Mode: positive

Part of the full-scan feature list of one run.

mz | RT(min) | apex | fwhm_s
421.351 | 17.23 | 7.4e1 | 12
460.370 | 17.23 | 6.2e1 | 9
377.308 | 17.23 | 5.9e1 | 9
533.360 | 17.23 | 5.2e1 | 4
677.665 | 17.23 | 4.9e1 | 3
431.333 | 17.23 | 4.6e1 | 3
570.600 | 17.23 | 4.6e1 | 6
425.369 | 17.24 | 7.9e1 | 5
593.581 | 17.24 | 7.6e1 | 8
704.698 | 17.24 | 6.8e1 | 10
663.667 | 17.24 | 5.2e1 | 5
406.334 | 17.24 | 5.0e1 | 8
733.546 | 17.24 | 4.1e1 | 4
516.433 | 17.25 | 8.6e1 | 8
395.342 | 17.25 | 6.9e1 | 5
547.386 | 17.25 | 6.4e1 | 6
638.663 | 17.25 | 6.2e1 | 7
688.677 | 17.25 | 6.2e1 | 19
383.328 | 17.25 | 5.5e1 | 19
352.301 | 17.25 | 3.5e1 | 5
610.628 | 17.26 | 1.1e2 | 9
565.539 | 17.26 | 1.1e2 | 10
379.306 | 17.26 | 1.1e2 | 14
630.596 | 17.26 | 9.8e1 | 4
532.483 | 17.26 | 9.7e1 | 6
478.424 | 17.26 | 8.9e1 | 3
674.646 | 17.26 | 8.9e1 | 6
623.624 | 17.26 | 8.0e1 | 9
537.512 | 17.26 | 7.8e1 | 12
609.614 | 17.26 | 7.3e1 | 4
716.555 | 17.26 | 5.8e1 | 5
611.196 | 17.26 | 5.5e1 | 3
665.667 | 17.26 | 4.5e1 | 7
788.624 | 17.26 | 3.8e1 | 3
557.463 | 17.27 | 1.1e2 | 9
429.318 | 17.27 | 1.1e2 | 15
684.591 | 17.27 | 1.0e2 | 5
407.336 | 17.27 | 9.6e1 | 28
481.437 | 17.27 | 8.8e1 | 3
595.598 | 17.27 | 7.7e1 | 13
658.631 | 17.27 | 6.3e1 | 6
498.500 | 17.27 | 5.6e1 | 2
645.614 | 17.27 | 5.2e1 | 5
717.557 | 17.27 | 5.1e1 | 7
556.583 | 17.27 | 4.6e1 | 8
756.600 | 17.27 | 3.8e1 | 4
528.551 | 17.27 | 3.4e1 | 6
458.357 | 17.27 | 3.4e1 | 4
653.672 | 17.27 | 3.2e1 | 4
492.451 | 17.28 | 1.1e2 | 4
518.450 | 17.28 | 1.0e2 | 3
447.358 | 17.28 | 9.4e1 | 6
626.540 | 17.28 | 9.0e1 | 7
466.427 | 17.28 | 8.6e1 | 5
633.610 | 17.28 | 8.4e1 | 8
585.486 | 17.28 | 8.4e1 | 8
533.486 | 17.28 | 8.0e1 | 3
547.496 | 17.28 | 7.7e1 | 5
448.384 | 17.28 | 6.0e1 | 12
409.356 | 17.28 | 5.9e1 | 8
689.545 | 17.28 | 5.4e1 | 3
369.312 | 17.28 | 5.4e1 | 4
649.654 | 17.28 | 5.0e1 | 4
718.718 | 17.28 | 4.8e1 | 5
659.645 | 17.28 | 3.8e1 | 10
331.211 | 17.28 | 3.6e1 | 5
569.484 | 17.28 | 6.9e1 | 5
666.684 | 17.28 | 6.0e1 | 3
621.431 | 17.28 | 3.9e1 | 4
465.411 | 17.29 | 1.0e2 | 7
526.530 | 17.29 | 8.9e1 | 4
582.483 | 17.29 | 7.0e1 | 7
719.543 | 17.29 | 4.7e1 | 4
758.569 | 17.29 | 4.1e1 | 6
451.393 | 17.30 | 1.1e2 | 21
492.441 | 17.30 | 1.0e2 | 8
541.449 | 17.30 | 9.7e1 | 6
509.481 | 17.30 | 8.2e1 | 4
516.441 | 17.30 | 7.9e1 | 8
682.605 | 17.30 | 7.8e1 | 4
380.321 | 17.30 | 7.5e1 | 5
402.299 | 17.30 | 7.2e1 | 9
381.325 | 17.30 | 5.9e1 | 11
680.691 | 17.30 | 5.9e1 | 5
433.345 | 17.30 | 5.6e1 | 8
531.377 | 17.30 | 4.6e1 | 4
355.291 | 17.30 | 3.9e1 | 5
598.622 | 17.30 | 3.5e1 | 8
251.184 | 17.30 | 3.5e1 | 7
700.567 | 17.31 | 9.9e1 | 3
766.565 | 17.31 | 9.8e1 | 6
746.569 | 17.31 | 8.4e1 | 12
420.332 | 17.31 | 7.7e1 | 9
596.504 | 17.31 | 7.5e1 | 7
397.342 | 17.31 | 6.3e1 | 3
367.320 | 17.31 | 5.3e1 | 8
457.344 | 17.31 | 5.2e1 | 3
505.324 | 17.31 | 4.1e1 | 3
689.677 | 17.31 | 3.7e1 | 8
777.567 | 17.31 | 3.7e1 | 5
581.577 | 17.32 | 8.3e1 | 5
676.669 | 17.32 | 8.0e1 | 4
672.532 | 17.32 | 7.4e1 | 7
486.397 | 17.32 | 6.6e1 | 8
511.502 | 17.32 | 6.5e1 | 5
732.521 | 17.32 | 6.4e1 | 5
736.548 | 17.32 | 6.0e1 | 4
470.468 | 17.32 | 4.9e1 | 6
788.610 | 17.32 | 4.7e1 | 5
685.452 | 17.33 | 1.0e2 | 6
616.470 | 17.33 | 9.0e1 | 9
544.475 | 17.33 | 9.0e1 | 10
747.543 | 17.33 | 8.5e1 | 6
690.678 | 17.33 | 7.5e1 | 6
707.506 | 17.33 | 6.6e1 | 4
722.545 | 17.33 | 5.6e1 | 5
525.523 | 17.33 | 5.3e1 | 6
322.295 | 17.33 | 5.1e1 | 22
639.516 | 17.33 | 5.0e1 | 3
677.498 | 17.33 | 4.9e1 | 5
368.299 | 17.33 | 4.8e1 | 5
542.562 | 17.33 | 3.9e1 | 4
593.376 | 17.33 | 3.0e1 | 5
612.518 | 17.34 | 1.1e2 | 7
540.550 | 17.34 | 1.0e2 | 11
616.578 | 17.34 | 1.0e2 | 13
565.546 | 17.34 | 9.0e1 | 9
710.541 | 17.34 | 7.9e1 | 5
712.592 | 17.34 | 6.1e1 | 6
791.579 | 17.34 | 4.7e1 | 8
653.538 | 17.34 | 4.4e1 | 4
498.510 | 17.34 | 4.3e1 | 10
427.392 | 17.34 | 3.8e1 | 6
607.592 | 17.34 | 1.1e2 | 10
391.294 | 17.34 | 9.9e1 | 4
688.560 | 17.34 | 8.8e1 | 5
533.374 | 17.34 | 7.8e1 | 7
617.572 | 17.34 | 7.3e1 | 3
422.362 | 17.34 | 6.6e1 | 4
514.432 | 17.34 | 6.0e1 | 5
611.512 | 17.34 | 5.8e1 | 5
291.249 | 17.34 | 5.2e1 | 5
686.445 | 17.34 | 4.5e1 | 5
674.509 | 17.34 | 4.3e1 | 7
650.655 | 17.35 | 1.1e2 | 24
535.487 | 17.35 | 8.8e1 | 4
512.521 | 17.35 | 6.3e1 | 10
744.584 | 17.35 | 6.3e1 | 4
569.591 | 17.35 | 4.5e1 | 5
251.188 | 17.35 | 3.5e1 | 4
466.419 | 17.36 | 9.3e1 | 4
354.292 | 17.36 | 6.1e1 | 10
992.757 | 17.36 | 3.4e1 | 3
473.362 | 17.37 | 1.1e2 | 9
603.534 | 17.37 | 9.9e1 | 6
649.645 | 17.37 | 7.8e1 | 7
435.362 | 17.37 | 6.3e1 | 4
677.672 | 17.37 | 4.4e1 | 8
489.413 | 17.38 | 9.3e1 | 8
585.488 | 17.38 | 8.7e1 | 7
489.340 | 17.38 | 6.8e1 | 5
583.596 | 17.38 | 6.6e1 | 8
630.486 | 17.38 | 6.5e1 | 5
460.382 | 17.38 | 4.9e1 | 8
598.525 | 17.39 | 8.8e1 | 3
612.172 | 17.39 | 7.9e1 | 4
502.418 | 17.39 | 7.0e1 | 5
633.611 | 17.39 | 6.8e1 | 5
457.350 | 17.39 | 6.0e1 | 10
367.313 | 17.39 | 5.2e1 | 3
788.624 | 17.39 | 4.3e1 | 4
666.571 | 17.39 | 4.2e1 | 4
543.446 | 17.39 | 1.1e2 | 12
439.389 | 17.39 | 8.5e1 | 11
674.655 | 17.39 | 8.3e1 | 13
638.655 | 17.39 | 8.3e1 | 9
948.723 | 17.39 | 6.3e1 | 5
748.551 | 17.39 | 4.2e1 | 5
716.698 | 17.39 | 3.7e1 | 4
718.724 | 17.39 | 3.4e1 | 2
904.699 | 17.40 | 1.1e2 | 6
505.436 | 17.40 | 1.1e2 | 5
541.450 | 17.40 | 9.1e1 | 10
405.321 | 17.40 | 7.7e1 | 23
631.593 | 17.40 | 6.9e1 | 8
433.353 | 17.40 | 5.7e1 | 3
460.370 | 17.40 | 5.6e1 | 4
666.682 | 17.40 | 5.4e1 | 5
733.546 | 17.40 | 4.1e1 | 3
229.142 | 17.40 | 3.8e1 | 10
541.553 | 17.40 | 3.6e1 | 8
429.318 | 17.41 | 9.5e1 | 10
541.436 | 17.41 | 8.6e1 | 6
551.529 | 17.41 | 8.4e1 | 5
672.639 | 17.41 | 8.2e1 | 7
395.338 | 17.41 | 7.4e1 | 13
516.446 | 17.41 | 7.2e1 | 3
644.503 | 17.41 | 6.6e1 | 4
745.586 | 17.41 | 4.9e1 | 6
906.714 | 17.41 | 4.6e1 | 2
